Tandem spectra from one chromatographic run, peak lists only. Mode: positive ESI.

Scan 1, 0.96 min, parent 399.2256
ProductMz | abundance
70.0133 | 46
83.9967 | 42
86.0489 | 154
112.0459 | 77
115.0453 | 62
116.0298 | 256
129.0274 | 127
156.0791 | 50
158.0593 | 474
159.0623 | 38
175.0883 | 330
188.0435 | 41
197.1013 | 705
198.1045 | 90
271.1574 | 65
357.2012 | 41
382.2000 | 48
399.2257 | 999

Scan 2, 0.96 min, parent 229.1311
ProductMz | abundance
70.0133 | 363
83.9968 | 100
84.0326 | 61
84.9919 | 150
86.0492 | 502
96.0361 | 42
110.0294 | 73
112.9930 | 51
113.0662 | 233
116.0300 | 999
141.0663 | 468
142.0686 | 43
169.0665 | 85
211.0825 | 45

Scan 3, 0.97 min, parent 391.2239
ProductMz | abundance
70.0135 | 150
84.0328 | 91
86.0490 | 65
120.0409 | 401
129.0639 | 181
130.0481 | 173
147.0778 | 413
164.0747 | 163
196.1056 | 88
212.1029 | 187
217.1084 | 114
226.1315 | 142
230.1154 | 557
244.1439 | 999
245.1466 | 128
309.1652 | 370
357.1901 | 133
391.2251 | 163

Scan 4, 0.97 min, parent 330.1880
ProductMz | abundance
70.0136 | 240
86.0492 | 133
110.0290 | 57
149.0255 | 42
199.0803 | 41
217.0934 | 999
218.0973 | 91

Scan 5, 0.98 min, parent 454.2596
ProductMz | abundance
70.0135 | 83
84.0328 | 52
129.0641 | 390
169.1023 | 47
215.1142 | 999
216.1172 | 119
240.1121 | 135
254.1292 | 72
337.1740 | 56
454.2596 | 130

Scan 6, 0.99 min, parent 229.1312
ProductMz | abundance
70.0135 | 313
83.9967 | 79
84.0330 | 58
84.9918 | 124
86.0492 | 494
96.0357 | 47
110.0298 | 44
112.9924 | 57
113.0660 | 235
116.0297 | 999
117.0331 | 43
141.0663 | 370
169.0663 | 43
211.0840 | 61

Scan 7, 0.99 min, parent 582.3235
ProductMz | abundance
84.0330 | 68
129.0277 | 40
129.0642 | 999
130.0673 | 72
215.1140 | 482
216.1173 | 57
240.0755 | 43
240.1126 | 187
343.2211 | 88
351.1542 | 90
368.1814 | 79
465.2399 | 84
582.3237 | 570

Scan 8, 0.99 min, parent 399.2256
ProductMz | abundance
70.0134 | 48
83.9969 | 54
86.0490 | 158
112.0455 | 70
115.0461 | 58
116.0298 | 248
129.0279 | 135
130.0593 | 47
158.0595 | 462
175.0887 | 283
188.0421 | 116
197.1012 | 689
198.1043 | 82
225.0987 | 49
271.1579 | 63
357.2014 | 45
382.1982 | 52
399.2255 | 999

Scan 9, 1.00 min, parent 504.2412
ProductMz | abundance
70.0135 | 81
130.0117 | 73
136.0386 | 82
147.0416 | 344
227.0786 | 88
233.1059 | 214
244.1076 | 999
245.1109 | 114
261.1033 | 60
407.1846 | 52

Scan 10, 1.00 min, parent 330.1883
ProductMz | abundance
70.0134 | 226
86.0494 | 129
110.0294 | 48
149.0253 | 49
217.0937 | 999
218.0966 | 96

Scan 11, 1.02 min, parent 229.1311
ProductMz | abundance
70.0136 | 299
83.9969 | 56
84.9922 | 156
86.0492 | 484
96.0357 | 71
112.9931 | 64
113.0664 | 201
116.0298 | 999
117.0339 | 41
141.0666 | 429
169.0654 | 40
211.0827 | 61

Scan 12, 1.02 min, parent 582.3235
ProductMz | abundance
84.0327 | 63
129.0273 | 48
129.0641 | 999
130.0673 | 72
212.0777 | 40
215.1141 | 488
216.1171 | 57
240.0752 | 54
240.1122 | 193
343.2218 | 87
351.1536 | 94
368.1820 | 78
465.2394 | 84
582.3238 | 584

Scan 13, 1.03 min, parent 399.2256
ProductMz | abundance
70.0133 | 51
83.9969 | 53
86.0492 | 192
112.0454 | 85
115.0454 | 69
116.0300 | 271
129.0279 | 176
146.0247 | 59
158.0596 | 504
159.0607 | 46
175.0884 | 350
188.0421 | 280
197.1013 | 780
198.1037 | 88
205.0714 | 76
271.1575 | 76
382.2005 | 48
399.2260 | 999

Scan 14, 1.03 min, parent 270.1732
ProductMz | abundance
86.0488 | 40
98.0155 | 220
113.0660 | 58
138.0914 | 102
141.0665 | 138
166.0910 | 101
183.1199 | 667
184.1232 | 71
211.1186 | 999
212.1218 | 106
253.1453 | 45
270.1735 | 215

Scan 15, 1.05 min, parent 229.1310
ProductMz | abundance
70.0133 | 320
83.9967 | 46
84.0334 | 40
84.9923 | 146
86.0491 | 471
96.0356 | 54
112.9934 | 90
113.0659 | 218
116.0300 | 999
117.0336 | 57
141.0660 | 437
142.0685 | 53
211.0820 | 56

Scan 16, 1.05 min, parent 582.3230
ProductMz | abundance
84.0328 | 75
129.0279 | 42
129.0641 | 999
130.0673 | 78
212.0780 | 42
215.1141 | 506
216.1171 | 55
240.0763 | 46
240.1124 | 188
343.2206 | 91
351.1545 | 91
368.1812 | 81
465.2394 | 79
582.3235 | 614

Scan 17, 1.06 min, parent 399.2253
ProductMz | abundance
70.0133 | 56
83.9965 | 65
86.0493 | 193
112.0455 | 70
115.0457 | 73
116.0298 | 231
129.0275 | 141
146.0256 | 76
158.0594 | 455
175.0885 | 347
188.0419 | 298
197.1013 | 794
198.1046 | 78
205.0709 | 83
225.1003 | 52
271.1579 | 78
382.1978 | 54
399.2257 | 999

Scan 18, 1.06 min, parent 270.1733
ProductMz | abundance
86.0493 | 41
98.0154 | 247
113.0658 | 77
138.0911 | 97
141.0665 | 134
166.0914 | 109
183.1201 | 695
184.1231 | 76
211.1187 | 999
212.1222 | 126
253.1458 | 45
270.1739 | 172

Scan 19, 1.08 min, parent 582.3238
ProductMz | abundance
84.0330 | 76
129.0278 | 41
129.0641 | 999
130.0669 | 70
215.1139 | 505
216.1174 | 59
240.0758 | 50
240.1122 | 201
343.2208 | 85
351.1541 | 91
368.1812 | 82
465.2392 | 81
582.3235 | 568

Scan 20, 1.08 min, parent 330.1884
ProductMz | abundance
70.0136 | 260
86.0491 | 123
149.0252 | 59
217.0936 | 999
218.0967 | 97

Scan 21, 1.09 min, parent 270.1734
ProductMz | abundance
86.0489 | 59
98.0157 | 233
110.0209 | 49
113.0658 | 92
138.0914 | 112
141.0660 | 148
166.0907 | 147
183.1199 | 752
184.1232 | 68
211.1186 | 999
212.1216 | 127
253.1452 | 46
270.1739 | 186

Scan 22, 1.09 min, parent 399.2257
ProductMz | abundance
70.0134 | 62
83.9966 | 65
86.0490 | 190
110.0288 | 54
112.0465 | 72
115.0451 | 68
116.0301 | 266
129.0276 | 145
146.0252 | 55
158.0593 | 463
159.0598 | 64
175.0887 | 320
188.0418 | 240
197.1012 | 723
198.1036 | 78
205.0712 | 58
271.1565 | 51
399.2259 | 999

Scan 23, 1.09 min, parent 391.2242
ProductMz | abundance
70.0133 | 159
84.0328 | 128
120.0405 | 395
129.0641 | 223
130.0486 | 186
147.0778 | 448
164.0752 | 79
212.1023 | 61
217.1089 | 118
226.1314 | 143
230.1153 | 208
244.1438 | 999
245.1069 | 63
245.1473 | 127
263.1200 | 71
309.1649 | 173
357.1905 | 70
391.2234 | 173

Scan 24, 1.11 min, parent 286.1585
ProductMz | abundance
70.0137 | 403
82.0043 | 72
83.0118 | 58
92.9989 | 46
110.0293 | 999
111.0325 | 73
120.0410 | 436
127.0481 | 470
128.0513 | 44
130.0274 | 46
155.0482 | 154
166.0294 | 87
212.0930 | 352
213.0969 | 63
229.1311 | 318
257.1200 | 114
268.0885 | 73

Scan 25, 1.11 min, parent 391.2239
ProductMz | abundance
70.0137 | 159
84.0331 | 92
120.0411 | 451
129.0642 | 210
130.0483 | 187
147.0779 | 476
164.0747 | 56
212.1026 | 60
217.1096 | 128
226.1318 | 147
230.1155 | 215
244.1438 | 999
245.1065 | 61
245.1464 | 143
263.1200 | 65
309.1659 | 158
357.1906 | 82
391.2248 | 175

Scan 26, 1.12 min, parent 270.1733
ProductMz | abundance
84.0333 | 41
86.0490 | 44
98.0156 | 225
110.0275 | 58
113.0665 | 86
138.0909 | 107
141.0664 | 146
166.0908 | 114
183.1203 | 678
184.1236 | 81
211.1187 | 999
212.1222 | 106
270.1737 | 153

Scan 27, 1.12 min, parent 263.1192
ProductMz | abundance
70.0136 | 999
83.9965 | 263
84.0330 | 102
86.0487 | 280
98.0152 | 47
98.9306 | 51
110.0296 | 236
120.0409 | 228
122.0321 | 50
129.0639 | 47
130.0130 | 64
130.0489 | 102
132.0649 | 45
142.0140 | 64
147.0792 | 118
157.1001 | 63
195.0506 | 56
244.1434 | 115

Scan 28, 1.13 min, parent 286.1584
ProductMz | abundance
70.0135 | 999
71.0172 | 40
82.0041 | 75
83.0123 | 77
92.9988 | 45
110.0294 | 852
111.0326 | 68
120.0406 | 364
127.0480 | 948
128.0505 | 60
155.0484 | 284
166.0287 | 65
183.1205 | 56
212.0929 | 317
213.0967 | 42
229.1316 | 555
230.1354 | 57
257.1192 | 83

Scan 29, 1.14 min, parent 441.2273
ProductMz | abundance
70.0136 | 174
116.0298 | 265
169.1024 | 999
170.1051 | 111
197.1013 | 435
198.1046 | 52
201.0967 | 65
213.0623 | 47
227.0789 | 593
228.0827 | 65
229.0953 | 66
230.0904 | 227
244.1076 | 79
326.1576 | 213
327.1597 | 45

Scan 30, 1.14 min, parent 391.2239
ProductMz | abundance
70.0137 | 183
84.0326 | 133
110.0291 | 45
120.0409 | 370
129.0636 | 201
130.0483 | 184
147.0776 | 469
164.0748 | 60
209.1026 | 46
217.1086 | 110
226.1310 | 146
230.1153 | 176
244.1438 | 999
245.1062 | 55
245.1470 | 140
263.1191 | 114
309.1656 | 167
391.2247 | 161

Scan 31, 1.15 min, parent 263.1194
ProductMz | abundance
70.0137 | 999
71.0169 | 57
83.9967 | 250
84.0331 | 140
86.0489 | 354
98.0153 | 74
98.9307 | 63
110.0291 | 289
120.0405 | 184
126.0171 | 49
129.0636 | 114
130.0116 | 77
130.0494 | 90
142.0134 | 55
147.0790 | 126
157.0999 | 84
166.0551 | 51
244.1425 | 138

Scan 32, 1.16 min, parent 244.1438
ProductMz | abundance
70.0133 | 578
84.0324 | 571
86.0489 | 146
92.9995 | 111
110.0297 | 999
111.0325 | 127
113.0651 | 147
120.0401 | 140
125.0335 | 264
129.0641 | 178
130.0482 | 252
141.0674 | 315
152.1088 | 140
162.0695 | 132
181.0673 | 339
197.1364 | 113
225.1348 | 228
235.0997 | 139

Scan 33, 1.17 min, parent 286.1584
ProductMz | abundance
70.0135 | 999
71.0167 | 51
82.0047 | 43
110.0292 | 421
120.0407 | 162
127.0480 | 945
128.0329 | 43
128.0509 | 71
155.0480 | 248
183.1198 | 57
212.0926 | 151
229.1314 | 494
230.1342 | 54

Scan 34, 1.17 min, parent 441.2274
ProductMz | abundance
70.0134 | 180
116.0297 | 249
169.1022 | 999
170.1052 | 109
197.1012 | 498
198.1039 | 51
201.0977 | 74
213.0618 | 45
227.0791 | 587
228.0824 | 76
229.0940 | 69
230.0907 | 236
244.1077 | 79
326.1571 | 247
327.1599 | 41
441.2256 | 49

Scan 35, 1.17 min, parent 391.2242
ProductMz | abundance
70.0136 | 184
84.0333 | 121
120.0408 | 354
129.0641 | 166
130.0487 | 174
147.0776 | 414
164.0749 | 50
209.1020 | 44
212.1021 | 46
217.1084 | 111
226.1307 | 140
230.1157 | 127
244.1436 | 999
245.1071 | 61
245.1472 | 141
263.1193 | 125
309.1641 | 111
391.2230 | 187

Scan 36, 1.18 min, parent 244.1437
ProductMz | abundance
70.0137 | 320
83.0109 | 83
83.9969 | 59
84.0330 | 337
110.0295 | 999
112.9954 | 77
113.0667 | 133
120.0399 | 96
125.0316 | 262
129.0634 | 97
130.0497 | 118
141.0664 | 128
152.1096 | 89
162.0685 | 72
181.0689 | 244
197.1364 | 82
225.1368 | 110
235.0945 | 132

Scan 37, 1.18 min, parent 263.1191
ProductMz | abundance
70.0133 | 999
83.9960 | 246
84.0330 | 166
86.0494 | 445
98.0158 | 102
98.9303 | 98
110.0290 | 442
116.9456 | 85
120.0400 | 364
122.0328 | 107
126.0170 | 66
129.0637 | 135
130.0501 | 153
147.0791 | 247
157.1004 | 159
180.9976 | 68
244.1442 | 235
245.1463 | 81

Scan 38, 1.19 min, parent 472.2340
ProductMz | abundance
70.0135 | 236
83.0123 | 103
83.9959 | 184
102.0112 | 240
118.0456 | 117
180.0833 | 599
181.0678 | 831
183.0838 | 455
199.0807 | 195
208.0826 | 999
209.0670 | 584
227.0789 | 180
229.0946 | 534
338.1211 | 220
344.1685 | 205
355.1490 | 407
454.2228 | 845
455.2241 | 260

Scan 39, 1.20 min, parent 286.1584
ProductMz | abundance
70.0136 | 978
71.0170 | 63
86.0491 | 48
110.0292 | 309
120.0410 | 122
127.0481 | 999
128.0515 | 55
155.0478 | 288
183.1190 | 46
212.0932 | 90
229.1312 | 525
230.1342 | 56

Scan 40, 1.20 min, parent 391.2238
ProductMz | abundance
70.0132 | 147
84.0330 | 132
120.0411 | 434
121.0439 | 44
129.0638 | 198
130.0485 | 201
147.0780 | 439
164.0750 | 45
209.1010 | 42
217.1079 | 94
226.1316 | 168
230.1147 | 120
244.1441 | 999
245.1063 | 45
245.1464 | 116
263.1201 | 164
309.1647 | 81
391.2245 | 174

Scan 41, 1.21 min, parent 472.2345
ProductMz | abundance
70.0135 | 255
83.0121 | 163
83.9966 | 206
102.0120 | 279
180.0830 | 554
181.0674 | 917
182.0716 | 118
183.0839 | 468
199.0809 | 180
208.0819 | 999
209.0661 | 721
227.0788 | 221
229.0948 | 681
338.1217 | 261
344.1692 | 211
355.1487 | 391
454.2235 | 952
455.2248 | 283

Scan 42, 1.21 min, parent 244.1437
ProductMz | abundance
70.0136 | 618
83.0130 | 77
84.0324 | 386
92.9997 | 79
110.0295 | 999
111.0327 | 88
116.0309 | 94
120.0408 | 127
125.0313 | 260
129.0638 | 168
130.0490 | 203
141.0662 | 214
170.0714 | 62
181.0679 | 463
200.9893 | 78
217.0830 | 88
225.1340 | 64
235.0968 | 214

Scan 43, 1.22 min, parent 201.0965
ProductMz | abundance
70.0140 | 59
83.9968 | 191
84.9935 | 61
86.0489 | 448
98.9307 | 999
99.0107 | 562
109.0318 | 78
110.0277 | 133
113.9999 | 86
114.0503 | 94
116.9453 | 761
126.0525 | 92
127.0490 | 442
128.0685 | 54
134.9589 | 456
138.0538 | 61
152.9738 | 208
155.0483 | 868

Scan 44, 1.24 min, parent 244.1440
ProductMz | abundance
70.0131 | 359
83.0120 | 130
84.0333 | 275
86.0496 | 146
98.0180 | 70
103.0095 | 65
110.0292 | 999
111.0333 | 101
120.0418 | 217
125.0328 | 208
129.0645 | 117
130.0478 | 145
141.0675 | 65
147.0772 | 141
153.0688 | 112
156.0446 | 69
162.0681 | 70
181.0677 | 568

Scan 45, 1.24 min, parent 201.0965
ProductMz | abundance
70.0133 | 64
83.9969 | 166
84.0319 | 50
86.0490 | 255
98.9307 | 999
99.0111 | 568
110.0267 | 79
114.0493 | 72
116.9452 | 540
126.0535 | 109
127.0107 | 54
127.0488 | 403
128.0696 | 82
130.0260 | 52
134.9598 | 516
152.9743 | 132
155.0475 | 746
156.0500 | 67

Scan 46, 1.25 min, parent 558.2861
ProductMz | abundance
70.0137 | 67
115.0461 | 116
173.0977 | 188
198.0965 | 233
217.0934 | 67
226.0947 | 711
227.0423 | 80
227.0961 | 99
243.0874 | 234
244.0712 | 204
261.0988 | 248
330.1880 | 52
341.1319 | 249
342.1344 | 51
358.1603 | 999
359.1629 | 191

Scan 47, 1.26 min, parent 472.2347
ProductMz | abundance
70.0137 | 173
83.9966 | 183
102.0113 | 300
118.0456 | 126
180.0831 | 539
181.0675 | 904
183.0840 | 420
199.0803 | 191
208.0823 | 999
209.0666 | 532
227.0802 | 184
229.0949 | 592
337.1373 | 121
338.1215 | 172
344.1700 | 170
355.1490 | 340
454.2234 | 826
455.2242 | 219

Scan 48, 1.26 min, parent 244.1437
ProductMz | abundance
70.0143 | 328
83.0124 | 146
84.0334 | 292
86.0484 | 92
92.9975 | 89
110.0292 | 999
111.0325 | 65
120.0414 | 155
125.0316 | 247
129.0650 | 97
130.0476 | 205
147.0771 | 82
156.0444 | 71
162.0711 | 76
181.0685 | 572
182.0696 | 90
225.1357 | 72
235.0981 | 110

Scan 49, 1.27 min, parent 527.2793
ProductMz | abundance
70.0134 | 166
115.0462 | 132
129.0638 | 268
169.1021 | 510
197.1008 | 340
198.0985 | 188
226.0948 | 523
240.1116 | 166
286.1586 | 551
313.1351 | 180
315.1505 | 139
337.1731 | 135
341.2051 | 129
428.2047 | 146
430.2217 | 394
436.2477 | 122
525.3000 | 264
527.2789 | 999

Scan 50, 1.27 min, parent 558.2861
ProductMz | abundance
70.0137 | 85
115.0457 | 128
173.0981 | 183
198.0961 | 243
201.0969 | 49
217.0935 | 42
226.0944 | 714
227.0431 | 91
227.0977 | 82
243.0871 | 204
244.0712 | 179
261.0992 | 207
341.1321 | 242
358.1601 | 999
359.1633 | 166

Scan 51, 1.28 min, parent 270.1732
ProductMz | abundance
70.0127 | 44
84.0327 | 45
86.0491 | 53
98.0154 | 222
110.0279 | 74
113.0662 | 72
138.0916 | 90
141.0669 | 143
166.0906 | 83
183.1201 | 689
184.1223 | 66
211.1188 | 999
212.1216 | 105
253.1449 | 47
270.1729 | 180

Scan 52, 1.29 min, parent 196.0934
ProductMz | abundance
70.0133 | 144
84.0328 | 115
93.0238 | 41
103.0108 | 296
120.0409 | 999
121.0443 | 82
130.0479 | 97
132.9207 | 42
147.0779 | 58
150.9342 | 53

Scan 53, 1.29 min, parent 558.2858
ProductMz | abundance
70.0136 | 89
115.0454 | 116
173.0980 | 173
198.0959 | 212
201.0960 | 43
226.0946 | 692
227.0431 | 71
227.0966 | 104
243.0862 | 174
244.0710 | 192
261.0988 | 254
341.1322 | 243
342.1357 | 44
358.1598 | 999
359.1625 | 201

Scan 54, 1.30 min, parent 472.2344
ProductMz | abundance
70.0133 | 207
83.0116 | 137
102.0114 | 226
180.0833 | 507
181.0675 | 903
183.0829 | 435
199.0802 | 262
208.0822 | 999
209.0670 | 600
211.0815 | 132
227.0786 | 149
229.0949 | 671
229.1306 | 151
338.1222 | 231
344.1685 | 146
355.1498 | 366
454.2234 | 919
455.2249 | 223

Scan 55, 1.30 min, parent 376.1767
ProductMz | abundance
70.0135 | 428
86.0485 | 74
110.0298 | 126
116.0294 | 438
125.0319 | 126
129.0642 | 83
136.0386 | 999
137.0423 | 112
153.0679 | 146
181.0670 | 103
229.1320 | 245
233.1051 | 889
234.1091 | 137
239.1163 | 305
261.1031 | 89
279.1164 | 180
312.1767 | 431
313.1739 | 73

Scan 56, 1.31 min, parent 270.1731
ProductMz | abundance
70.0130 | 42
84.0329 | 60
86.0481 | 61
98.0154 | 232
98.9304 | 62
110.0272 | 90
113.0660 | 101
138.0920 | 109
141.0661 | 188
166.0897 | 111
183.1198 | 728
184.1237 | 74
211.1189 | 999
212.1227 | 150
253.1453 | 43
270.1738 | 152

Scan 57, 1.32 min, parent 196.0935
ProductMz | abundance
70.0136 | 153
84.0329 | 122
103.0107 | 297
120.0409 | 999
121.0442 | 75
130.0484 | 80
147.0782 | 55
150.9348 | 62

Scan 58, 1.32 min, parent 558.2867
ProductMz | abundance
70.0138 | 84
115.0460 | 110
173.0975 | 227
198.0969 | 235
226.0951 | 727
227.0425 | 92
227.0973 | 90
243.0869 | 185
244.0712 | 195
261.0996 | 264
341.1328 | 259
342.1344 | 47
358.1600 | 999
359.1633 | 198

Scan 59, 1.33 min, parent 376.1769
ProductMz | abundance
70.0133 | 436
110.0292 | 71
116.0298 | 439
125.0328 | 100
129.0640 | 81
136.0387 | 999
137.0452 | 62
153.0692 | 109
181.0682 | 99
229.1305 | 183
230.1363 | 57
233.1057 | 946
234.1096 | 101
239.1165 | 173
261.1040 | 77
279.1164 | 242
294.1628 | 83
312.1763 | 237

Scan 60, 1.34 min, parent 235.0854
ProductMz | abundance
91.0080 | 60
98.9306 | 89
103.0112 | 99
110.0287 | 114
114.0006 | 50
116.9451 | 63
120.0405 | 999
121.0450 | 68
132.9213 | 103
134.9578 | 41
144.0445 | 97
150.9341 | 99
162.0616 | 64

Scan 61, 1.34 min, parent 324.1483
ProductMz | abundance
70.0133 | 142
110.0291 | 65
112.0455 | 66
164.0602 | 55
178.0602 | 80
183.1199 | 69
200.1238 | 126
210.0639 | 77
213.0616 | 81
213.0975 | 99
229.1321 | 86
243.0208 | 69
255.0875 | 62
269.1430 | 77
272.1161 | 999
273.1188 | 106
292.1475 | 97
303.0465 | 92

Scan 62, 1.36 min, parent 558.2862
ProductMz | abundance
70.0133 | 78
115.0456 | 133
173.0980 | 199
198.0960 | 230
226.0948 | 764
227.0431 | 88
227.0986 | 78
243.0865 | 210
244.0721 | 177
261.0995 | 220
341.1325 | 260
342.1347 | 48
358.1600 | 999
359.1620 | 165

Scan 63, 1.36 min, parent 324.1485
ProductMz | abundance
70.0135 | 121
112.0454 | 52
164.0600 | 47
178.0604 | 77
183.1204 | 80
200.1231 | 145
210.0640 | 92
213.0620 | 81
213.0969 | 88
229.1308 | 87
243.0212 | 45
255.0887 | 57
269.1425 | 57
271.1328 | 45
272.1163 | 999
273.1183 | 129
292.1466 | 70
303.0496 | 46

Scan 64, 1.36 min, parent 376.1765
ProductMz | abundance
70.0136 | 453
110.0301 | 88
116.0300 | 404
125.0317 | 98
129.0640 | 71
136.0386 | 979
137.0429 | 96
153.0687 | 113
156.0454 | 56
181.0674 | 90
229.1316 | 155
233.1056 | 999
234.1095 | 153
239.1173 | 144
261.1024 | 74
279.1150 | 186
294.1633 | 42
312.1778 | 206

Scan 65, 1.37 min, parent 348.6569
ProductMz | abundance
70.0135 | 267
86.0486 | 73
110.0294 | 999
130.0119 | 200
138.0307 | 89
147.0416 | 351
155.0584 | 124
156.0439 | 145
181.0781 | 89
207.0615 | 364
227.0791 | 194
235.0595 | 107
244.1072 | 272
253.0727 | 410
322.0988 | 308
323.0889 | 69
340.1114 | 667
341.1142 | 77

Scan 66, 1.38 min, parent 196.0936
ProductMz | abundance
70.0135 | 150
84.0330 | 117
103.0108 | 310
120.0409 | 999
121.0442 | 78
130.0482 | 86
132.9203 | 47
147.0776 | 50
150.9344 | 76

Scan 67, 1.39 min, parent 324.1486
ProductMz | abundance
70.0136 | 159
112.0451 | 68
155.0543 | 47
178.0601 | 67
183.1198 | 72
200.1239 | 122
210.0634 | 89
213.0621 | 70
213.0968 | 56
227.0909 | 42
229.1315 | 67
254.1044 | 43
255.0885 | 69
269.1430 | 63
271.1317 | 42
272.1164 | 999
273.1187 | 114
292.1472 | 63

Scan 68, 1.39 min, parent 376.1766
ProductMz | abundance
70.0136 | 503
110.0292 | 84
116.0296 | 424
125.0318 | 100
129.0649 | 51
136.0388 | 999
137.0429 | 86
153.0689 | 116
155.0476 | 53
181.0688 | 67
229.1318 | 140
233.1058 | 857
234.1079 | 164
239.1165 | 131
261.1047 | 72
279.1164 | 235
294.1637 | 57
312.1768 | 231

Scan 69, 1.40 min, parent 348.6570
ProductMz | abundance
70.0135 | 256
86.0496 | 111
110.0292 | 999
111.0324 | 58
129.0631 | 57
130.0116 | 196
147.0410 | 253
155.0589 | 119
156.0440 | 108
207.0612 | 370
227.0788 | 169
235.0609 | 134
244.1079 | 262
253.0717 | 330
304.1042 | 75
322.1003 | 258
340.1120 | 491
341.1145 | 76

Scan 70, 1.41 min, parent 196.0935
ProductMz | abundance
70.0133 | 155
84.0332 | 113
103.0107 | 329
120.0409 | 999
121.0441 | 87
130.0487 | 95
132.9208 | 46
147.0780 | 52
150.9349 | 68

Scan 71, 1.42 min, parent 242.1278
ProductMz | abundance
70.0138 | 79
83.9966 | 940
84.0326 | 75
86.0489 | 898
87.0520 | 58
98.9321 | 89
110.0292 | 172
113.0673 | 58
116.9458 | 61
125.0323 | 63
129.0280 | 267
141.0670 | 138
152.0736 | 49
169.1030 | 150
181.0682 | 74
197.1017 | 999
198.1044 | 79
225.0997 | 112

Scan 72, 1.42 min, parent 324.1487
ProductMz | abundance
70.0134 | 92
110.0294 | 61
112.0451 | 76
155.0541 | 51
178.0600 | 54
183.0953 | 53
183.1192 | 59
200.1230 | 128
210.0644 | 85
213.0613 | 83
213.0970 | 87
227.0914 | 42
229.1323 | 67
255.0872 | 58
269.1416 | 74
272.1166 | 999
273.1182 | 128
292.1479 | 65

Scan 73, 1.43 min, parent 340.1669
ProductMz | abundance
70.0138 | 276
86.0496 | 124
110.0294 | 999
130.0121 | 226
147.0416 | 352
155.0588 | 500
186.0587 | 132
227.0797 | 262
244.1082 | 304
248.0926 | 114
249.0774 | 261
266.1052 | 687
267.1070 | 109
288.0915 | 240
298.0916 | 107
305.1204 | 314
316.1028 | 245
323.1324 | 729

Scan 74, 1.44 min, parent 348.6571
ProductMz | abundance
70.0133 | 182
86.0495 | 142
110.0292 | 999
111.0331 | 70
129.0635 | 96
130.0120 | 180
147.0415 | 230
155.0587 | 87
156.0436 | 117
207.0614 | 230
227.0816 | 133
235.0590 | 130
244.1087 | 230
253.0727 | 248
259.0804 | 92
304.1078 | 258
322.0990 | 226
340.1120 | 427

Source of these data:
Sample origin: Pseudomonas fluorescens
MS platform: impact HD
Study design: Four DSMZ bacterial strains were cultured in four DSMZ media at two temperatures and extracted with methanol or water by C18 SPE. The exometabolome was profiled by LC-MS/MS to validate the predicted ngercheumicin nonribosomal peptide cluster of Photobacterium galatheae.
Setting: growth temperature 28 C
Extract: methanol
Medium: DSMZ medium 535
Strain: DSM 106121
Title: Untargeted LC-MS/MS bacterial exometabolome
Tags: Natural products
